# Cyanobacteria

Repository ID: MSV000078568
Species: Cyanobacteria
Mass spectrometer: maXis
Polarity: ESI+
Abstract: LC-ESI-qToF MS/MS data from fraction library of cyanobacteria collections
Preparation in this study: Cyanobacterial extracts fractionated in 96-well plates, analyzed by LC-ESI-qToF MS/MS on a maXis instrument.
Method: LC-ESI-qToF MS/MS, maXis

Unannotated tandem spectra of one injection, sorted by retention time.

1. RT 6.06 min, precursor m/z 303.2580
x:301.137; i:100,
x:257.193; i:84,
x:285.221; i:80,
x:119.084; i:57,
x:201.165; i:44,
x:301.230; i:40,
x:133.103; i:38,
x:105.071; i:38,
x:166.939; i:38,
x:141.072; i:35,
x:173.127; i:35,
x:118.074; i:34,
x:192.112; i:34,
x:282.251; i:34,
x:149.139; i:33,
x:207.070; i:33,
x:143.994; i:31,
x:200.150; i:31,
x:187.154; i:31,
x:107.088; i:30,
x:145.105; i:30,
x:85.088; i:30,
x:129.068; i:30,
x:135.118; i:30,
x:149.094; i:30,
x:271.022; i:30,
x:163.144; i:29,
x:195.122; i:29

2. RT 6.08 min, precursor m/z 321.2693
x:275.201; i:100,
x:276.204; i:39,
x:303.234; i:37,
x:257.189; i:28,
x:301.218; i:27,
x:247.206; i:24,
x:239.178; i:23,
x:319.229; i:23,
x:133.099; i:19,
x:137.092; i:17,
x:185.132; i:17,
x:151.113; i:16,
x:227.157; i:16,
x:119.084; i:16,
x:161.132; i:15,
x:293.250; i:15,
x:297.095; i:15,
x:121.062; i:15,
x:109.063; i:14,
x:145.098; i:14,
x:304.232; i:14,
x:173.133; i:14,
x:183.113; i:13,
x:95.083; i:12,
x:260.093; i:12,
x:149.097; i:12,
x:60.887; i:12,
x:175.112; i:11

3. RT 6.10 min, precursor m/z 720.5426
x:361.235; i:100,
x:382.234; i:88,
x:362.234; i:19,
x:383.237; i:19,
x:384.238; i:15,
x:386.226; i:9,
x:269.151; i:9,
x:387.301; i:8,
x:387.228; i:7,
x:385.231; i:7,
x:363.238; i:6,
x:287.932; i:6,
x:270.159; i:6,
x:616.305; i:6,
x:153.089; i:5,
x:250.171; i:5,
x:303.146; i:5,
x:349.249; i:5,
x:379.289; i:5,
x:386.298; i:5,
x:424.666; i:5,
x:527.244; i:5,
x:706.504; i:5,
x:667.030; i:5,
x:356.173; i:5,
x:378.240; i:5,
x:133.087; i:5,
x:379.201; i:5

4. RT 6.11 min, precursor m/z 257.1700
x:196.176; i:100,
x:135.117; i:90,
x:178.163; i:78,
x:71.960; i:69,
x:255.251; i:69,
x:203.039; i:67,
x:97.101; i:62,
x:195.086; i:59,
x:189.166; i:56,
x:214.186; i:56,
x:171.157; i:53,
x:103.080; i:51,
x:177.125; i:49,
x:209.146; i:49,
x:147.081; i:47,
x:157.121; i:47,
x:159.115; i:47,
x:179.961; i:47,
x:107.086; i:46,
x:145.095; i:46,
x:207.174; i:46,
x:161.046; i:44,
x:182.058; i:44,
x:235.082; i:44,
x:237.217; i:44,
x:140.110; i:43,
x:98.102; i:41,
x:195.170; i:41

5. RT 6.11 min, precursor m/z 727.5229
x:361.235; i:100,
x:386.229; i:66,
x:257.149; i:52,
x:385.231; i:33,
x:362.237; i:30,
x:725.464; i:30,
x:391.245; i:25,
x:420.184; i:22,
x:393.206; i:21,
x:267.105; i:20,
x:340.962; i:20,
x:550.228; i:20,
x:417.224; i:19,
x:228.106; i:18,
x:287.166; i:18,
x:388.278; i:18,
x:375.228; i:18,
x:401.273; i:18,
x:357.218; i:18,
x:390.273; i:17,
x:276.227; i:16,
x:377.080; i:16,
x:387.245; i:16,
x:389.243; i:16,
x:481.301; i:16,
x:506.580; i:16,
x:389.256; i:15,
x:391.102; i:15

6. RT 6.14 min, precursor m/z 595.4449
x:361.234; i:100,
x:362.237; i:34,
x:257.149; i:18,
x:383.217; i:7,
x:363.240; i:6,
x:381.202; i:4

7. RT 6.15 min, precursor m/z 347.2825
x:345.204; i:100,
x:308.129; i:18,
x:326.140; i:16,
x:285.116; i:12,
x:275.199; i:10,
x:315.200; i:10,
x:121.096; i:10,
x:329.140; i:9,
x:125.090; i:8,
x:179.060; i:8,
x:301.199; i:8,
x:326.230; i:8,
x:204.052; i:7,
x:306.209; i:7,
x:155.048; i:7,
x:269.141; i:7,
x:314.248; i:7,
x:170.974; i:7,
x:281.189; i:7,
x:328.144; i:7,
x:195.028; i:7,
x:257.191; i:7,
x:271.301; i:6,
x:140.966; i:6,
x:168.990; i:6,
x:187.110; i:6,
x:226.773; i:6,
x:277.143; i:6

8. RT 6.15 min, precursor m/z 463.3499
x:269.141; i:100,
x:251.131; i:82,
x:287.154; i:37,
x:338.248; i:21,
x:356.258; i:21,
x:397.227; i:16,
x:270.148; i:14,
x:393.229; i:13,
x:252.133; i:11,
x:195.174; i:11,
x:177.157; i:11,
x:461.290; i:11,
x:346.240; i:10,
x:267.139; i:10,
x:394.223; i:10,
x:347.897; i:10,
x:422.270; i:10,
x:303.211; i:10,
x:337.732; i:10,
x:425.253; i:10,
x:245.109; i:9,
x:347.751; i:9,
x:121.096; i:9,
x:225.113; i:9,
x:233.985; i:9,
x:354.332; i:9,
x:195.069; i:9,
x:323.146; i:9

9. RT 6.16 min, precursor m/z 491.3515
x:257.148; i:100,
x:258.151; i:19,
x:423.279; i:4

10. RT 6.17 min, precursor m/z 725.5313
x:385.234; i:100,
x:386.238; i:67,
x:257.147; i:67,
x:361.233; i:54,
x:491.297; i:17,
x:362.240; i:17,
x:258.151; i:13,
x:423.211; i:10,
x:387.235; i:10,
x:405.221; i:9,
x:375.192; i:8,
x:256.980; i:8,
x:95.055; i:8,
x:329.147; i:8,
x:723.406; i:8,
x:167.897; i:7,
x:380.251; i:7,
x:413.226; i:7,
x:238.865; i:7,
x:257.110; i:7,
x:199.839; i:7,
x:247.169; i:7,
x:322.181; i:7,
x:374.187; i:7,
x:376.195; i:7,
x:689.482; i:7,
x:367.223; i:7,
x:383.088; i:7

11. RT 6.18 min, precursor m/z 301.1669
x:133.105; i:100,
x:163.154; i:64,
x:117.070; i:56,
x:157.103; i:54,
x:189.159; i:53,
x:219.142; i:53,
x:222.093; i:53,
x:187.129; i:52,
x:107.098; i:51,
x:128.058; i:50,
x:169.114; i:48,
x:109.066; i:47,
x:175.146; i:47,
x:258.193; i:47,
x:136.071; i:46,
x:281.219; i:45,
x:119.081; i:43,
x:261.146; i:43,
x:243.208; i:42,
x:101.889; i:41,
x:257.120; i:41,
x:159.076; i:40,
x:257.142; i:40,
x:259.150; i:40,
x:273.136; i:40,
x:280.232; i:40,
x:143.078; i:39,
x:147.117; i:39

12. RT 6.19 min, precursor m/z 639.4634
x:361.235; i:100,
x:362.235; i:40,
x:359.222; i:25,
x:362.907; i:15,
x:428.207; i:14,
x:405.027; i:14,
x:281.132; i:14,
x:371.164; i:14,
x:364.953; i:13,
x:239.086; i:13,
x:284.287; i:13,
x:242.036; i:12,
x:228.117; i:12,
x:356.154; i:12,
x:405.220; i:12,
x:527.275; i:12,
x:317.105; i:11,
x:345.200; i:11,
x:364.171; i:11,
x:495.241; i:11,
x:637.843; i:11,
x:161.091; i:11,
x:400.164; i:11,
x:492.504; i:11,
x:495.317; i:11,
x:64.960; i:11,
x:245.154; i:11,
x:389.211; i:11

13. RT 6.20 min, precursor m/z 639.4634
x:361.234; i:100,
x:363.247; i:38,
x:362.245; i:30,
x:325.184; i:26,
x:239.089; i:24,
x:301.145; i:20,
x:228.138; i:19,
x:439.166; i:18,
x:562.264; i:17,
x:347.147; i:17,
x:383.115; i:16,
x:231.117; i:16,
x:215.138; i:15,
x:219.099; i:15,
x:420.962; i:15,
x:563.293; i:15,
x:283.120; i:15,
x:493.772; i:14,
x:591.383; i:14,
x:295.137; i:14,
x:300.022; i:14,
x:385.252; i:14,
x:337.249; i:14,
x:338.753; i:14,
x:342.186; i:14,
x:625.849; i:14,
x:145.097; i:13,
x:277.143; i:13

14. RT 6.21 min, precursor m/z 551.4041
x:269.140; i:100,
x:252.133; i:91,
x:287.153; i:88,
x:251.130; i:80,
x:213.186; i:71,
x:481.316; i:70,
x:444.835; i:67,
x:338.239; i:64,
x:379.215; i:54,
x:228.096; i:50,
x:257.145; i:48,
x:177.165; i:47,
x:272.157; i:45,
x:369.246; i:44,
x:463.311; i:44,
x:270.142; i:43,
x:443.300; i:42,
x:165.124; i:40,
x:334.256; i:40,
x:356.257; i:40,
x:421.297; i:40,
x:200.010; i:37,
x:356.767; i:37,
x:140.921; i:36,
x:217.125; i:36,
x:317.225; i:36,
x:347.173; i:36,
x:354.200; i:36

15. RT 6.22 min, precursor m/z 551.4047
x:347.252; i:100,
x:356.762; i:76,
x:195.174; i:62,
x:467.316; i:62,
x:326.234; i:61,
x:338.248; i:60,
x:269.141; i:59,
x:463.308; i:53,
x:346.237; i:50,
x:257.104; i:50,
x:303.211; i:48,
x:317.211; i:48,
x:348.755; i:47,
x:333.235; i:38,
x:196.073; i:36,
x:443.807; i:36,
x:240.139; i:36,
x:455.296; i:36,
x:326.729; i:35,
x:198.045; i:34,
x:325.170; i:34,
x:481.316; i:34,
x:338.299; i:33,
x:339.174; i:33,
x:347.764; i:33,
x:361.237; i:33,
x:155.064; i:33,
x:218.076; i:33

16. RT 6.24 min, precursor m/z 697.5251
x:361.234; i:100,
x:363.248; i:24,
x:362.237; i:17,
x:363.215; i:12,
x:257.111; i:10,
x:359.221; i:8,
x:385.228; i:7,
x:382.229; i:5,
x:365.247; i:5,
x:341.200; i:5,
x:486.284; i:4,
x:344.844; i:4,
x:383.218; i:4

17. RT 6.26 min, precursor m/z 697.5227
x:361.234; i:100,
x:362.236; i:19,
x:359.217; i:13,
x:363.249; i:13,
x:385.233; i:9,
x:386.242; i:8,
x:275.162; i:6,
x:304.203; i:5,
x:363.214; i:5,
x:107.084; i:5,
x:541.798; i:5,
x:382.243; i:5,
x:404.395; i:5,
x:367.215; i:5,
x:347.207; i:4,
x:364.255; i:4,
x:385.198; i:4,
x:133.062; i:4,
x:307.244; i:4,
x:356.181; i:4,
x:375.217; i:4,
x:316.198; i:4,
x:341.205; i:4

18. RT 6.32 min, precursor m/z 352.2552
x:305.208; i:100,
x:243.087; i:59,
x:324.238; i:57,
x:129.053; i:49,
x:169.124; i:49,
x:192.068; i:49,
x:208.082; i:49,
x:181.049; i:46,
x:328.180; i:46,
x:128.971; i:45,
x:276.218; i:45,
x:187.109; i:44,
x:257.069; i:44,
x:141.001; i:42,
x:251.135; i:41,
x:229.053; i:40,
x:307.191; i:40,
x:266.095; i:39,
x:269.133; i:39,
x:309.109; i:39,
x:323.250; i:39,
x:347.191; i:39,
x:109.066; i:38,
x:155.105; i:38,
x:229.074; i:38,
x:279.081; i:38,
x:350.185; i:38,
x:214.130; i:37

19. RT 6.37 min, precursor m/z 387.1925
x:385.235; i:100,
x:345.110; i:29,
x:331.094; i:17,
x:345.154; i:17,
x:332.106; i:14,
x:385.174; i:13,
x:230.090; i:12,
x:291.121; i:11,
x:218.135; i:11,
x:289.145; i:11,
x:314.135; i:11,
x:319.103; i:11,
x:335.112; i:11,
x:207.087; i:10,
x:195.175; i:10,
x:312.163; i:10,
x:219.112; i:10,
x:286.095; i:10,
x:145.101; i:10,
x:257.155; i:10,
x:216.088; i:9,
x:267.135; i:9,
x:289.115; i:9,
x:265.155; i:9,
x:273.139; i:9,
x:275.069; i:9,
x:303.096; i:9,
x:305.201; i:9

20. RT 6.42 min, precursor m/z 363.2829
x:361.233; i:100,
x:263.161; i:7,
x:345.295; i:5,
x:344.291; i:4,
x:322.270; i:4

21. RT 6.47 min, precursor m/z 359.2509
x:344.293; i:100,
x:107.083; i:50,
x:278.217; i:45,
x:240.195; i:42,
x:323.314; i:41,
x:263.205; i:38,
x:156.041; i:37,
x:341.274; i:36,
x:250.168; i:35,
x:323.268; i:35,
x:302.308; i:33,
x:303.184; i:33,
x:165.076; i:32,
x:229.084; i:31,
x:296.263; i:31,
x:231.091; i:30,
x:195.069; i:29,
x:313.209; i:29,
x:151.031; i:28,
x:155.105; i:28,
x:205.214; i:28,
x:275.093; i:28,
x:350.295; i:28,
x:81.082; i:28,
x:214.183; i:28,
x:289.169; i:28,
x:304.266; i:28,
x:318.201; i:28

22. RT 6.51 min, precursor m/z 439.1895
x:359.219; i:100,
x:314.103; i:88,
x:221.104; i:81,
x:257.107; i:79,
x:436.311; i:79,
x:337.226; i:78,
x:360.221; i:78,
x:399.106; i:78,
x:409.110; i:75,
x:282.909; i:73,
x:239.043; i:72,
x:363.248; i:72,
x:286.108; i:70,
x:286.333; i:69,
x:385.120; i:67,
x:269.109; i:66,
x:341.259; i:66,
x:315.178; i:64,
x:335.265; i:64,
x:201.109; i:61,
x:312.139; i:61,
x:339.189; i:61,
x:229.078; i:58,
x:371.204; i:58,
x:269.132; i:57,
x:270.063; i:57,
x:361.236; i:57,
x:309.166; i:55

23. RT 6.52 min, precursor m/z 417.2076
x:361.108; i:100,
x:346.078; i:49,
x:331.062; i:44,
x:165.132; i:36,
x:211.156; i:36,
x:179.068; i:35,
x:361.060; i:35,
x:369.106; i:34,
x:319.220; i:32,
x:251.138; i:31,
x:333.180; i:31,
x:371.106; i:31,
x:105.031; i:29,
x:338.237; i:29,
x:356.101; i:29,
x:372.008; i:29,
x:351.901; i:28,
x:289.076; i:28,
x:368.860; i:28,
x:414.184; i:28,
x:271.157; i:27,
x:363.114; i:27,
x:177.124; i:26,
x:319.056; i:26,
x:230.169; i:26,
x:259.076; i:26,
x:212.140; i:25,
x:217.139; i:25

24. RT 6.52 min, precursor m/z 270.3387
x:255.072; i:100,
x:251.125; i:66,
x:213.031; i:59,
x:237.064; i:58,
x:229.050; i:54,
x:264.041; i:54,
x:195.208; i:53,
x:156.025; i:52,
x:219.038; i:52,
x:228.057; i:51,
x:223.174; i:50,
x:189.093; i:49,
x:246.071; i:49,
x:199.063; i:47,
x:191.980; i:45,
x:252.198; i:45,
x:195.065; i:43,
x:247.105; i:43,
x:115.085; i:42,
x:140.107; i:41,
x:158.957; i:41,
x:215.051; i:41,
x:204.063; i:40,
x:64.901; i:39,
x:114.947; i:39

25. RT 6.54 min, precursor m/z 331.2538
x:229.197; i:100,
x:107.086; i:98,
x:226.117; i:69,
x:174.060; i:66,
x:121.097; i:63,
x:129.041; i:63,
x:329.237; i:63,
x:255.171; i:61,
x:307.083; i:61,
x:136.971; i:58,
x:187.152; i:58,
x:198.188; i:58,
x:257.184; i:58,
x:275.050; i:58,
x:181.038; i:55,
x:145.099; i:54,
x:163.146; i:54,
x:217.114; i:54,
x:329.261; i:54,
x:158.070; i:53,
x:171.114; i:53,
x:194.103; i:53,
x:240.050; i:53,
x:93.067; i:52,
x:154.085; i:52,
x:185.101; i:52,
x:147.117; i:51,
x:145.132; i:49

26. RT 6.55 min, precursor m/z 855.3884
x:439.152; i:100,
x:440.155; i:39,
x:441.156; i:13,
x:455.127; i:7,
x:435.310; i:4

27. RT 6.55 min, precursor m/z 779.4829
x:439.151; i:100,
x:440.153; i:32,
x:363.248; i:29,
x:441.157; i:10,
x:364.252; i:8,
x:393.122; i:5,
x:361.230; i:5,
x:439.243; i:5,
x:442.155; i:5,
x:455.119; i:4,
x:361.275; i:4,
x:207.053; i:4,
x:360.172; i:4,
x:261.149; i:4,
x:371.167; i:4

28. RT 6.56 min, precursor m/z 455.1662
x:415.189; i:100,
x:297.089; i:71,
x:385.178; i:71,
x:183.089; i:69,
x:436.139; i:64,
x:306.066; i:62,
x:387.235; i:62,
x:155.080; i:60,
x:396.673; i:59,
x:128.064; i:55,
x:181.038; i:55,
x:200.985; i:55,
x:388.101; i:55,
x:409.251; i:55,
x:345.991; i:54,
x:453.293; i:54,
x:263.095; i:52,
x:139.110; i:51,
x:158.967; i:51,
x:371.163; i:51,
x:431.214; i:51,
x:350.052; i:50,
x:269.145; i:48,
x:363.222; i:48,
x:229.017; i:45,
x:359.210; i:45,
x:370.869; i:45,
x:110.149; i:44

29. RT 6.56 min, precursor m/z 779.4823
x:439.149; i:100,
x:440.154; i:41,
x:363.248; i:36,
x:364.253; i:13,
x:441.156; i:8,
x:455.127; i:7,
x:359.219; i:7

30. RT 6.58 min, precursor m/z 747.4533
x:439.151; i:100,
x:440.153; i:49,
x:747.442; i:9,
x:600.062; i:8,
x:323.106; i:8,
x:424.936; i:8,
x:332.222; i:8,
x:455.108; i:8,
x:482.107; i:7,
x:672.467; i:7,
x:134.999; i:7,
x:234.143; i:7,
x:427.651; i:7,
x:679.295; i:7,
x:293.165; i:7,
x:626.023; i:6,
x:410.302; i:6,
x:442.169; i:6,
x:174.944; i:6,
x:193.117; i:6,
x:316.226; i:6,
x:362.096; i:6,
x:331.238; i:6,
x:409.190; i:6,
x:95.028; i:6,
x:303.170; i:6,
x:344.235; i:6,
x:599.272; i:6
